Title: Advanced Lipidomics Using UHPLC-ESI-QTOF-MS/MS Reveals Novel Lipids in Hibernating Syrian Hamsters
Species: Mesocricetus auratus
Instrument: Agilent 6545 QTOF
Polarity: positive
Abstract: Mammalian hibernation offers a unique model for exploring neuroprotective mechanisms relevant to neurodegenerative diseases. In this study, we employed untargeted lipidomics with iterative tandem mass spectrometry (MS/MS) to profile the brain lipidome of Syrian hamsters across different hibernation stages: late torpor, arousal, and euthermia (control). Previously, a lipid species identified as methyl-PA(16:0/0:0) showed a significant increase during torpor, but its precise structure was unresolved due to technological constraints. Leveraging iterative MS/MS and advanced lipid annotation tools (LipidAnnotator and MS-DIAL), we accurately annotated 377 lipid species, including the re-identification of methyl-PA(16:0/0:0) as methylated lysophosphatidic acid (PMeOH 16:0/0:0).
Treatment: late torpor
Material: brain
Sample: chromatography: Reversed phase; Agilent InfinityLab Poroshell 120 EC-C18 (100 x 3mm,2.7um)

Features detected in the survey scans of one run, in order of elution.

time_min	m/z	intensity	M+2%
6.53	730.538	3.8e3	-
6.53	657.234	1.3e3	-
6.53	689.558	1.1e3	-
6.53	558.429	7.4e2	-
6.53	1209.781	6.2e2	-
6.55	802.536	6.1e2	-
6.55	603.509	5.9e2	-
6.56	810.526	5.0e3	-
6.56	251.185	7.6e2	-
6.56	171.156	7.0e2	-
6.58	854.492	9.7e2	-
6.58	131.162	8.0e2	-
6.58	339.290	7.1e2	-
6.58	895.529	6.2e2	-
6.60	832.507	1.5e3	-
6.60	178.125	1.3e3	-
6.60	740.525	1.0e3	-
6.60	613.518	8.8e2	-
6.60	719.532	6.4e2	-
6.60	371.228	5.6e2	-
6.61	808.561	4.4e3	-
6.61	934.528	1.3e3	-
6.61	888.621	7.6e2	-
6.63	852.526	4.6e3	-
6.63	710.593	3.9e3	15
6.63	685.530	9.6e2	-
6.63	385.273	6.9e2	-
6.63	1040.472	6.2e2	-
6.66	804.553	2.8e3	-
6.66	463.316	9.8e2	-
6.68	385.346	1.9e3	-
6.70	782.472	1.2e3	-
6.70	172.097	6.2e2	-
6.70	122.055	5.8e2	-
6.71	760.499	1.4e3	-
6.71	792.552	9.1e2	-
6.73	838.538	2.2e3	19
6.73	728.522	9.2e2	-
6.73	769.549	6.2e2	-
6.78	952.244	8.5e2	57
6.78	951.243	8.1e2	-
6.78	855.495	7.3e2	-
6.78	910.217	7.2e2	90
6.78	160.973	6.0e2	-
6.80	551.504	2.0e3	-
6.80	718.538	1.5e3	-
6.80	833.509	9.1e2	-
6.81	746.614	6.1e2	-
6.83	762.506	2.1e3	-
6.83	465.388	1.2e3	-
6.85	828.550	6.7e2	-
6.88	714.507	1.1e3	-
6.88	822.527	8.4e2	-
6.88	228.984	5.8e2	-
6.88	754.618	5.6e2	-
6.90	171.157	6.2e2	-
6.91	536.165	1.0e3	56
6.91	818.570	7.0e2	-
6.93	880.584	1.4e3	-
6.93	361.274	9.0e2	-
6.93	166.086	6.1e2	-
6.93	192.138	5.9e2	-
6.93	803.520	5.8e2	-
6.95	468.442	6.8e2	-
6.95	466.369	5.8e2	-
6.96	859.529	1.7e3	21
6.96	881.512	1.1e3	-
6.98	933.546	1.6e3	-
6.98	856.584	1.5e3	-
6.98	787.528	1.1e3	-
6.98	227.024	6.3e2	-
7.00	651.534	2.9e3	21
7.00	768.553	1.3e3	-
7.00	955.526	8.3e2	-
7.00	427.382	7.1e2	-
7.00	928.591	6.7e2	-
7.01	911.563	1.6e3	-
7.01	325.228	6.9e2	-
7.03	157.170	1.5e3	-
7.03	171.156	7.9e2	-
7.03	135.044	7.8e2	-
7.05	764.522	4.1e3	19
7.06	782.569	3.4e3	19
7.08	730.619	3.4e3	13
7.08	752.601	1.6e3	-
7.08	198.993	1.2e3	-
7.08	854.541	8.4e2	-
7.08	810.574	7.3e2	-
7.10	551.503	1.9e3	-
7.10	164.925	9.2e2	-
7.10	746.511	5.6e2	-
7.11	838.538	2.9e3	15
7.11	124.112	2.0e3	-
7.11	511.490	8.8e2	-
7.11	126.127	5.9e2	-
7.11	495.488	5.6e2	-
7.13	568.541	4.1e3	10
7.13	730.538	2.1e3	-
7.13	644.494	1.9e3	-
7.13	510.489	1.4e3	-
